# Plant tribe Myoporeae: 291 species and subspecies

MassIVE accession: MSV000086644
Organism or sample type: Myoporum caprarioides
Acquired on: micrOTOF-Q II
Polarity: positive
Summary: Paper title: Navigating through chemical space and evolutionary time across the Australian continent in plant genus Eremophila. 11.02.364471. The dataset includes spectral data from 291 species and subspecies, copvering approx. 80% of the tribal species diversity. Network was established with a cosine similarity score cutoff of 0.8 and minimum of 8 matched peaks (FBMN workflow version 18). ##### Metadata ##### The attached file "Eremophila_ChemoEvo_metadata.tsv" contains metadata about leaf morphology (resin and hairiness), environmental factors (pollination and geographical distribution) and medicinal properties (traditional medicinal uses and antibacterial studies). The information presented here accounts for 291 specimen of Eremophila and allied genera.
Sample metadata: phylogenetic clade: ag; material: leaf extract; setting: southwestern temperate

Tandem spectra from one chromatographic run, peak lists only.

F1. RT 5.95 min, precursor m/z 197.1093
mz_values: [67.052,85.026,91.056,93.070,105.071,106.072,107.086,108.099,109.099,119.051,119.085,123.118,131.082,133.102,134.104,135.122,137.094,146.076,161.095,179.108]
intensity_values: [0.10,0.05,0.33,0.33,0.44,0.08,0.54,0.07,0.06,0.06,0.09,0.10,0.07,1.00,0.07,0.06,0.09,0.09,0.18,0.16]

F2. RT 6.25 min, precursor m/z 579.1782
mz_values: [71.048,85.029,129.055,147.036,147.066,237.042,271.058,272.060,273.074,274.108,315.085,339.080,383.104,401.097,417.139,419.118,423.116,433.111,434.112,435.125,436.138,441.134]
intensity_values: [0.26,0.12,0.30,0.05,0.18,0.05,1.00,0.17,0.92,0.06,0.06,0.10,0.06,0.05,0.04,0.04,0.06,0.58,0.11,0.08,0.04,0.04]

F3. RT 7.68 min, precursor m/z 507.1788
mz_values: [177.054,178.059,195.061,321.161,339.107,340.110]
intensity_values: [1.00,0.10,0.05,0.05,0.27,0.13]

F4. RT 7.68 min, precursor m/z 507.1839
mz_values: [177.057,177.147,178.054,195.071,339.105,339.162]
intensity_values: [1.00,0.03,0.18,0.03,0.27,0.05]

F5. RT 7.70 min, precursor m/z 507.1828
mz_values: [127.039,145.028,177.055,178.061,195.070,339.105,340.103,471.193]
intensity_values: [0.04,0.05,1.00,0.11,0.06,0.30,0.05,0.03]

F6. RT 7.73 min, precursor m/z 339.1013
mz_values: [71.014,85.028,89.038,97.030,145.032,146.029,149.064,177.055,178.059]
intensity_values: [0.03,0.06,0.03,0.10,0.24,0.03,0.03,1.00,0.14]

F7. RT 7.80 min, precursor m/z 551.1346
mz_values: [151.036,153.021,287.240,303.087,304.094,395.146]
intensity_values: [0.07,0.16,0.09,1.00,0.12,0.05]

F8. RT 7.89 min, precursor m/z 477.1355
mz_values: [146.024,151.067,163.042,177.054,187.033,315.086,315.189,316.092,317.093,325.090,433.152]
intensity_values: [0.05,0.07,0.13,0.06,0.05,1.00,0.05,0.14,0.06,0.07,0.05]

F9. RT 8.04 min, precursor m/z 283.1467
mz_values: [79.050,83.050,84.050,91.052,93.069,95.015,111.005,121.067,125.065,137.022,139.075,149.061,150.060,151.017]
intensity_values: [0.06,1.00,0.10,0.14,0.23,0.08,0.09,0.20,0.05,0.05,0.05,0.36,0.08,0.05]

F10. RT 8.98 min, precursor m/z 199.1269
mz_values: [67.057,69.071,77.040,79.054,80.060,81.070,82.071,83.050,91.055,93.070,94.073,95.086,96.095,97.066,105.069,107.050,107.086,108.091,109.098,111.081,119.085,121.100,122.097,125.060,135.118,136.115,145.104,153.130]
intensity_values: [0.09,0.05,0.16,1.00,0.07,0.85,0.08,0.66,0.12,0.66,0.04,0.30,0.05,0.28,0.09,0.23,0.41,0.05,0.05,0.10,0.06,0.09,0.05,0.36,0.23,0.04,0.05,0.14]

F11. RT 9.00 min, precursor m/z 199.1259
mz_values: [67.054,69.069,77.039,79.054,80.059,81.070,82.073,83.050,84.052,91.055,93.071,94.073,95.086,97.064,98.064,105.070,107.049,107.085,108.090,111.081,121.101,125.059,126.066,135.117,139.072,140.113,153.127,163.119]
intensity_values: [0.07,0.08,0.21,1.00,0.05,0.98,0.06,0.99,0.04,0.18,0.85,0.04,0.21,0.46,0.04,0.07,0.17,0.49,0.07,0.12,0.07,0.52,0.05,0.34,0.06,0.04,0.13,0.04]

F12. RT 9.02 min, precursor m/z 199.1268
mz_values: [67.056,69.070,77.040,79.055,80.058,81.070,82.073,83.049,84.052,91.055,93.070,94.074,95.086,97.065,105.069,107.050,107.086,111.082,121.104,125.060,135.116,136.119,153.128]
intensity_values: [0.05,0.06,0.11,1.00,0.05,0.70,0.07,0.74,0.04,0.18,0.59,0.06,0.25,0.37,0.05,0.12,0.42,0.09,0.09,0.37,0.35,0.04,0.13]

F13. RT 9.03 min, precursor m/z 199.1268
mz_values: [67.055,69.070,77.039,79.054,80.056,81.070,82.073,83.049,84.051,91.055,93.070,95.050,95.085,97.065,98.067,105.070,107.050,107.086,109.104,111.084,119.083,121.103,125.059,126.069,135.117,136.121,139.075,153.128]
intensity_values: [0.08,0.06,0.21,1.00,0.08,0.79,0.04,0.97,0.05,0.17,0.64,0.03,0.30,0.55,0.03,0.07,0.15,0.56,0.04,0.06,0.04,0.06,0.41,0.03,0.46,0.04,0.04,0.12]

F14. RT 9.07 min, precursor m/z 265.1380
mz_values: [71.050,79.051,81.069,83.050,93.069,95.014,96.017,97.031,97.067,99.044,105.071,107.048,107.085,109.101,111.012,119.085,135.081,137.094,143.094,147.080,148.080,149.062,151.077,160.068,199.152]
intensity_values: [0.09,0.10,0.07,0.06,0.04,1.00,0.06,0.06,0.05,0.14,0.05,0.05,0.06,0.11,0.09,0.08,0.06,0.05,0.04,0.17,0.06,0.05,0.11,0.04,0.04]

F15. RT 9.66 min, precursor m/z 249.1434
mz_values: [81.034,81.071,83.050,91.055,93.068,95.014,105.071,107.049,107.087,119.087,121.107,125.060,129.069,147.083,165.068,175.080]
intensity_values: [0.05,0.04,0.43,0.08,0.06,1.00,0.05,0.05,0.04,0.08,0.05,0.04,0.07,0.37,0.04,0.05]

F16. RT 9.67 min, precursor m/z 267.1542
mz_values: [56.058,79.052,81.071,83.049,91.053,95.013,96.015,97.061,107.049,117.072,119.085,121.103,125.061,129.069,147.082,148.086,193.084]
intensity_values: [0.05,0.15,0.14,0.11,0.06,0.45,0.07,0.07,0.05,0.05,0.20,0.07,0.09,0.12,1.00,0.08,0.17]

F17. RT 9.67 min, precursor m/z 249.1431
mz_values: [79.058,83.050,91.054,93.070,95.013,96.019,97.063,98.035,115.979,119.086,121.100,129.072,131.078,146.092,147.079,148.088,175.079]
intensity_values: [0.05,0.32,0.13,0.06,1.00,0.11,0.05,0.05,0.05,0.09,0.08,0.05,0.05,0.06,0.60,0.07,0.10]

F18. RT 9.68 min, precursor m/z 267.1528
mz_values: [69.039,79.054,81.071,82.083,83.050,95.014,96.013,97.064,119.085,125.062,129.068,147.082,148.088,149.093,173.102,175.075,193.087,193.180]
intensity_values: [0.04,0.09,0.06,0.04,0.07,0.26,0.04,0.04,0.12,0.10,0.07,1.00,0.08,0.05,0.05,0.04,0.06,0.04]

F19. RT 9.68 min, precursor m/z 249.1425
mz_values: [79.054,79.073,81.032,81.073,83.049,91.056,93.070,95.013,106.036,107.049,107.083,119.086,120.088,121.104,125.063,129.069,147.082,148.126,151.074,175.076]
intensity_values: [0.06,0.05,0.04,0.05,0.31,0.06,0.04,1.00,0.04,0.05,0.04,0.16,0.07,0.09,0.07,0.14,0.47,0.06,0.12,0.04]

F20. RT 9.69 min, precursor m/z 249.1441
mz_values: [69.071,79.054,81.073,83.048,84.063,95.013,96.017,105.067,107.050,119.086,121.111,129.068,147.079,148.082,175.077]
intensity_values: [0.05,0.07,0.09,0.42,0.05,1.00,0.07,0.07,0.08,0.20,0.08,0.17,0.61,0.07,0.06]

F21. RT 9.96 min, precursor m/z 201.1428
mz_values: [67.054,69.070,79.053,81.070,82.069,85.065,93.069,95.086,96.092,99.081,105.071,107.085,109.072,109.106,137.132,138.138,147.117]
intensity_values: [0.18,0.22,0.16,0.92,0.07,0.16,0.07,1.00,0.05,0.06,0.15,0.07,0.06,0.13,0.36,0.06,0.06]

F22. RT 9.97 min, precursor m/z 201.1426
mz_values: [57.070,67.053,69.071,79.054,81.070,81.108,82.074,85.064,95.085,96.092,99.080,105.068,107.092,109.103,119.086,137.134,147.122]
intensity_values: [0.04,0.28,0.18,0.09,1.00,0.05,0.10,0.09,0.81,0.06,0.07,0.14,0.04,0.14,0.07,0.24,0.04]

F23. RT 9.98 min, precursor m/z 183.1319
mz_values: [67.054,69.069,79.054,81.070,91.053,93.068,95.087,96.088,105.070,109.103,119.085,122.105,137.133,147.121]
intensity_values: [0.19,0.20,0.17,1.00,0.06,0.12,0.76,0.07,0.05,0.10,0.07,0.07,0.32,0.06]

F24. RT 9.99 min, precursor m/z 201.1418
mz_values: [67.057,69.069,79.052,81.070,82.072,85.069,93.068,95.086,96.090,99.085,105.069,107.087,109.099,137.132,138.136,147.117,155.145]
intensity_values: [0.10,0.18,0.06,1.00,0.08,0.04,0.04,0.79,0.04,0.04,0.07,0.03,0.15,0.32,0.03,0.07,0.05]

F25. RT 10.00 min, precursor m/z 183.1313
mz_values: [67.054,69.071,71.093,79.057,81.070,82.073,95.086,96.088,105.070,109.105,137.134]
intensity_values: [0.15,0.18,0.09,0.10,0.95,0.14,1.00,0.07,0.05,0.11,0.22]

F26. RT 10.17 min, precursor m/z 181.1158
mz_values: [67.054,69.036,69.069,77.038,79.053,81.071,83.046,91.055,92.074,93.072,95.087,96.088,97.066,105.073,106.073,107.048,107.086,109.100,119.086,121.068,121.100,122.070,125.061,135.122,139.072,145.112,147.105,163.114]
intensity_values: [0.10,0.10,0.10,0.19,0.36,0.25,0.13,0.27,0.07,0.67,0.49,0.07,0.09,0.38,0.09,0.07,1.00,0.10,0.22,0.11,0.28,0.07,0.14,0.26,0.18,0.10,0.07,0.27]

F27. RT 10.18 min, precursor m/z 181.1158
mz_values: [67.054,69.033,69.068,77.039,79.054,81.070,83.048,91.053,93.070,94.073,95.085,97.067,105.071,107.086,108.095,111.043,111.081,119.089,121.065,121.100,123.080,125.058,135.086,135.117,137.128,145.106,148.088,163.109]
intensity_values: [0.14,0.07,0.06,0.14,0.20,0.34,0.09,0.21,0.77,0.07,0.38,0.14,0.24,1.00,0.06,0.05,0.05,0.14,0.16,0.43,0.08,0.11,0.07,0.55,0.05,0.20,0.07,0.21]

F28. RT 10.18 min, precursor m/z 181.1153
mz_values: [67.057,69.032,69.071,77.039,79.054,81.070,83.049,91.056,93.071,94.074,95.086,97.064,105.070,107.087,108.090,111.048,111.079,117.067,119.087,120.093,121.063,121.101,125.065,133.076,135.118,139.072,145.105,163.112]
intensity_values: [0.07,0.07,0.19,0.26,0.46,0.34,0.09,0.34,0.98,0.13,0.30,0.09,0.40,1.00,0.17,0.07,0.09,0.13,0.27,0.07,0.18,0.60,0.10,0.08,0.66,0.08,0.12,0.28]

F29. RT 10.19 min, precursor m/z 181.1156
mz_values: [59.051,67.055,69.069,77.037,79.054,80.058,81.071,83.087,91.055,93.070,95.086,97.065,105.069,107.050,107.086,108.090,109.073,117.074,119.086,120.093,121.066,121.101,122.104,125.059,135.118,139.077,145.101,163.110]
intensity_values: [0.13,0.14,0.20,0.16,0.28,0.11,0.26,0.09,0.36,0.97,0.26,0.14,0.27,0.09,1.00,0.12,0.09,0.09,0.28,0.09,0.32,0.52,0.11,0.10,0.95,0.16,0.29,0.31]

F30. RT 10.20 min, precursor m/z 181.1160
mz_values: [67.054,69.033,69.070,77.039,79.055,81.070,83.047,91.056,93.070,95.084,103.054,105.072,107.085,108.088,109.101,111.045,119.084,120.094,121.064,121.101,123.084,125.063,130.080,135.117,136.121,139.075,145.104,163.112]
intensity_values: [0.15,0.08,0.12,0.21,0.49,0.20,0.08,0.33,0.69,0.38,0.09,0.26,1.00,0.09,0.07,0.08,0.28,0.12,0.21,0.43,0.08,0.08,0.09,0.58,0.08,0.08,0.23,0.31]

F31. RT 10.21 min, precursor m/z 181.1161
mz_values: [67.056,69.069,77.039,79.055,81.070,91.055,93.070,95.086,97.064,105.043,105.069,107.051,107.086,111.046,117.071,119.086,120.093,121.065,121.103,123.080,125.052,130.083,135.080,135.117,136.119,139.073,145.103,163.111]
intensity_values: [0.11,0.12,0.16,0.36,0.25,0.31,0.98,0.33,0.09,0.07,0.40,0.13,1.00,0.12,0.13,0.28,0.10,0.21,0.38,0.07,0.07,0.06,0.07,0.68,0.09,0.11,0.22,0.30]

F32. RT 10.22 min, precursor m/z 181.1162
mz_values: [67.052,69.036,69.068,77.039,79.054,81.069,91.054,93.071,94.074,95.087,96.088,97.067,105.070,107.050,107.087,108.092,109.101,111.045,117.069,119.086,120.094,121.066,121.102,125.058,130.078,135.119,145.101,163.115]
intensity_values: [0.19,0.07,0.12,0.13,0.43,0.27,0.31,1.00,0.14,0.28,0.12,0.09,0.36,0.10,0.81,0.08,0.07,0.07,0.09,0.22,0.07,0.11,0.45,0.11,0.08,0.56,0.22,0.30]

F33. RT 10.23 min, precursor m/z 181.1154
mz_values: [67.054,69.033,69.070,77.039,79.054,81.070,91.054,93.071,94.077,95.086,97.068,105.067,107.047,107.086,108.089,108.115,111.047,111.082,119.086,121.068,121.102,125.066,130.079,135.120,136.121,139.080,145.101,163.115]
intensity_values: [0.09,0.12,0.17,0.18,0.25,0.18,0.38,0.76,0.06,0.28,0.06,0.22,0.07,1.00,0.11,0.06,0.08,0.06,0.14,0.19,0.60,0.08,0.15,0.59,0.13,0.13,0.16,0.28]

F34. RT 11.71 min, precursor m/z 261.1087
mz_values: [77.039,81.067,91.054,95.013,96.017,97.028,97.064,105.068,106.102,119.084,121.096,130.078,135.081,147.079,151.073,175.113]
intensity_values: [0.07,0.06,0.06,1.00,0.06,0.06,0.06,0.18,0.06,0.08,0.06,0.09,0.06,0.07,0.15,0.08]

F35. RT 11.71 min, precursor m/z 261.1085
mz_values: [67.056,81.084,95.013,95.087,96.015,97.063,105.067,115.056,119.091,129.070,133.066,147.080,151.076,243.104]
intensity_values: [0.06,0.07,1.00,0.09,0.07,0.05,0.10,0.06,0.05,0.05,0.11,0.05,0.17,0.04]

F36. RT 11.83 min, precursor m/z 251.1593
mz_values: [71.047,85.069,91.052,105.071,107.088,109.098,119.083,119.118,131.086,133.068,133.101,146.105,147.119,148.116,149.098,157.102,175.112,176.122,187.149,189.191,191.141,191.175,197.128,205.160,206.161,215.146,216.144,233.151]
intensity_values: [0.07,0.05,0.08,0.28,0.08,0.07,0.13,0.07,0.06,0.08,0.20,0.14,1.00,0.15,0.06,0.18,0.43,0.07,0.14,0.07,0.08,0.07,0.07,0.15,0.06,0.07,0.07,0.17]

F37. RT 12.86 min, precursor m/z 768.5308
mz_values: [376.261,377.264,378.261,393.287,394.292,395.298]
intensity_values: [1.00,0.28,0.03,0.73,0.26,0.04]

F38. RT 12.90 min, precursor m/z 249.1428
mz_values: [79.054,81.034,83.048,84.052,91.054,95.013,96.019,107.083,119.087,121.101,129.069,130.075,147.081,151.078]
intensity_values: [0.05,0.06,0.47,0.04,0.06,1.00,0.06,0.03,0.06,0.07,0.09,0.03,0.37,0.05]

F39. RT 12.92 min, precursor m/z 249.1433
mz_values: [81.070,83.050,91.058,93.071,95.013,96.017,105.071,119.087,121.104,129.070,147.081,148.086]
intensity_values: [0.05,0.31,0.03,0.03,1.00,0.04,0.04,0.08,0.06,0.06,0.25,0.03]

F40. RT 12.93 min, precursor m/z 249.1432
mz_values: [79.055,81.071,83.050,91.054,93.069,95.013,96.017,119.087,121.102,129.070,147.081]
intensity_values: [0.05,0.05,0.37,0.04,0.04,1.00,0.06,0.08,0.08,0.05,0.29]

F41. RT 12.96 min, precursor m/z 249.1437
mz_values: [79.055,81.070,83.050,91.055,93.071,95.013,96.016,119.086,121.102,129.071,147.081]
intensity_values: [0.04,0.04,0.34,0.03,0.04,1.00,0.05,0.07,0.07,0.05,0.24]

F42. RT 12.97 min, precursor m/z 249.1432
mz_values: [79.055,81.071,83.050,91.054,93.070,95.013,96.017,119.087,121.102,129.070,147.081]
intensity_values: [0.04,0.04,0.36,0.03,0.04,1.00,0.05,0.07,0.07,0.05,0.25]

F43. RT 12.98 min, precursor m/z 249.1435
mz_values: [79.055,81.070,83.050,93.071,95.013,96.017,119.086,121.102,129.071,147.081]
intensity_values: [0.04,0.04,0.33,0.04,1.00,0.05,0.07,0.07,0.05,0.24]

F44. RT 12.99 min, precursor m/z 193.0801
mz_values: [65.038,77.038,79.054,81.033,81.071,91.055,95.014,97.069,103.056,104.068,105.070,107.047,111.043,115.055,116.057,117.070,119.084,120.095,128.061,129.070,129.118,131.032,132.058,138.007,147.082,148.087,155.056,156.067]
intensity_values: [0.05,0.10,0.37,0.35,0.31,0.89,0.71,0.08,0.09,0.09,0.15,0.14,0.04,0.05,0.04,0.19,1.00,0.07,0.16,0.52,0.04,0.07,0.15,0.05,0.69,0.07,0.07,0.05]

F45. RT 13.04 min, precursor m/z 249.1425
mz_values: [79.055,81.071,83.049,91.055,93.070,95.013,96.017,119.086,121.102,129.071,147.081]
intensity_values: [0.04,0.04,0.34,0.04,0.03,1.00,0.04,0.08,0.07,0.05,0.24]

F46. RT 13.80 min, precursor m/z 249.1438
mz_values: [67.052,79.054,81.072,83.048,91.053,93.073,95.013,96.016,105.069,119.085,121.100,129.072,147.082,148.087,151.078]
intensity_values: [0.04,0.06,0.04,0.28,0.04,0.04,1.00,0.05,0.03,0.07,0.06,0.07,0.17,0.06,0.04]

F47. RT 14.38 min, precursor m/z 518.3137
mz_values: [86.094,104.108,105.111,184.074,185.074,500.341,501.305]
intensity_values: [0.04,0.61,0.05,1.00,0.04,0.05,0.03]

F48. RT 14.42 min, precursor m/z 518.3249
mz_values: [83.059,86.097,104.108,105.110,184.073,185.086,293.230,500.315,518.331]
intensity_values: [0.05,0.08,0.86,0.06,1.00,0.08,0.04,0.05,0.52]

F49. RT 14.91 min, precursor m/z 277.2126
mz_values: [67.055,69.069,77.038,78.062,79.054,80.058,81.071,91.054,93.071,94.073,95.087,105.068,107.085,108.089,109.104,119.083,121.105,122.108,133.102,135.118,149.130,157.125,161.128]
intensity_values: [0.16,0.06,0.17,0.05,0.73,0.08,0.23,0.38,1.00,0.08,0.16,0.14,0.36,0.08,0.10,0.08,0.21,0.07,0.07,0.29,0.06,0.06,0.04]

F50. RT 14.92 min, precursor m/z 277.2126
mz_values: [67.058,69.071,77.038,79.055,80.059,81.070,83.085,85.065,91.054,92.058,93.070,94.071,95.086,96.108,97.103,105.072,107.086,107.136,109.100,119.086,121.101,122.130,133.101,135.116,147.123,149.133,163.148,175.157]
intensity_values: [0.14,0.20,0.06,0.52,0.09,0.32,0.06,0.05,0.27,0.06,1.00,0.07,0.22,0.04,0.05,0.10,0.42,0.04,0.10,0.15,0.27,0.04,0.09,0.33,0.08,0.10,0.04,0.04]

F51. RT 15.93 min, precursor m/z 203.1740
mz_values: [67.055,69.071,79.054,81.070,91.056,92.058,93.071,95.087,103.051,105.072,106.075,107.086,108.090,109.102,117.071,119.086,120.089,121.100,131.089,133.102,134.106,145.103,147.117,148.118,160.122,161.135,162.136,173.131]
intensity_values: [0.24,0.17,0.11,0.34,0.52,0.07,0.26,0.36,0.06,1.00,0.10,0.20,0.05,0.40,0.14,0.95,0.10,0.27,0.17,0.61,0.06,0.20,0.66,0.18,0.13,0.20,0.08,0.07]
